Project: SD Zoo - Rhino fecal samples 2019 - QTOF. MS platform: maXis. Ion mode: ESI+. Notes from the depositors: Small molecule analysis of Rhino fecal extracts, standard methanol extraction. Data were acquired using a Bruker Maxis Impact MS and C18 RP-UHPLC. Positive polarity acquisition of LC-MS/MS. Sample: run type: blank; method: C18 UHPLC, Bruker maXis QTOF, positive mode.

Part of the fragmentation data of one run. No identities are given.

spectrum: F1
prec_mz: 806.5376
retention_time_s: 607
mzs: [97.062,123.039,137.053,157.118,181.079,223.091,237.107,269.135,295.141,367.169,369.182,385.182,441.199,806.537]
intensities: [1,1,1,2,1,1,1,1,1,1,1,1,1,100]

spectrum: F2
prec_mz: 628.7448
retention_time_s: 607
mzs: [123.038,137.055,181.080,193.080,197.073,209.076,251.120,253.106,295.147,297.127,311.141,323.140,325.155,628.746]
intensities: [8,6,11,5,6,4,4,4,8,4,5,5,4,100]

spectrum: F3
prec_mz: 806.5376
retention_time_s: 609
mzs: [123.040,157.118,181.078,195.098,197.074,255.118,785.514,806.537]
intensities: [1,1,1,1,1,1,1,100]

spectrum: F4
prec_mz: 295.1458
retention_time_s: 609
mzs: [123.040,179.064,180.067,181.083,191.099,195.095,207.085,221.107,235.090,235.124,237.105,238.109,293.129,295.144]
intensities: [22,100,8,6,5,24,5,5,20,11,97,14,14,24]

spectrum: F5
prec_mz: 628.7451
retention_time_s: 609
mzs: [123.040,181.082,193.080,195.096,197.075,209.073,237.105,251.121,267.114,295.147,311.144,323.136,351.171,628.746]
intensities: [7,5,3,3,4,3,6,2,2,6,5,5,3,100]

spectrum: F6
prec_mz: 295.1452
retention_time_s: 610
mzs: [123.040,137.054,179.065,180.066,195.095,223.089,235.091,235.127,236.094,237.105,238.107,293.130,293.167,295.144]
intensities: [15,5,100,10,21,9,27,9,7,70,13,7,9,22]

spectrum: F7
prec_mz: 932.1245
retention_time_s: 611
mzs: [115.070,117.090,123.039,157.102,197.076,237.102,283.106,447.286,499.240,877.236,911.591,930.107,930.614,932.123]
intensities: [1,1,3,1,1,2,1,1,2,1,1,1,8,100]

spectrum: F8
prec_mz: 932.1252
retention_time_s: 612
mzs: [117.088,123.039,137.054,181.080,186.121,197.074,233.165,295.106,443.219,497.226,853.556,929.616,930.616,932.124]
intensities: [1,1,1,2,1,2,1,1,1,1,1,1,10,100]

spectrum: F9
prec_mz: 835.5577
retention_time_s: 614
mzs: [123.039,137.054,157.118,195.091,197.073,209.075,223.087,237.105,369.183,806.535,807.044,833.517,833.880,835.554]
intensities: [3,2,2,3,2,2,2,2,3,2,3,2,2,100]

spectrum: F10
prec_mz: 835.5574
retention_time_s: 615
mzs: [123.040,132.983,137.055,157.117,197.075,209.072,212.095,295.146,323.146,367.161,780.212,833.207,833.550,835.558]
intensities: [2,1,3,1,1,1,1,2,1,1,1,1,1,100]

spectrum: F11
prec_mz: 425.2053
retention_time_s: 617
mzs: [123.039,179.064,181.078,193.078,195.095,197.074,223.091,235.124,237.104,238.112,251.118,295.146,423.227,425.208]
intensities: [58,57,26,32,40,20,24,32,100,19,26,51,25,22]

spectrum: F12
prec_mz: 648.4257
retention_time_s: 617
mzs: [123.040,137.055,181.082,195.097,197.074,209.075,211.089,237.106,251.124,293.123,311.140,329.152,341.154,648.425]
intensities: [11,6,5,4,6,4,5,6,4,4,5,6,5,100]
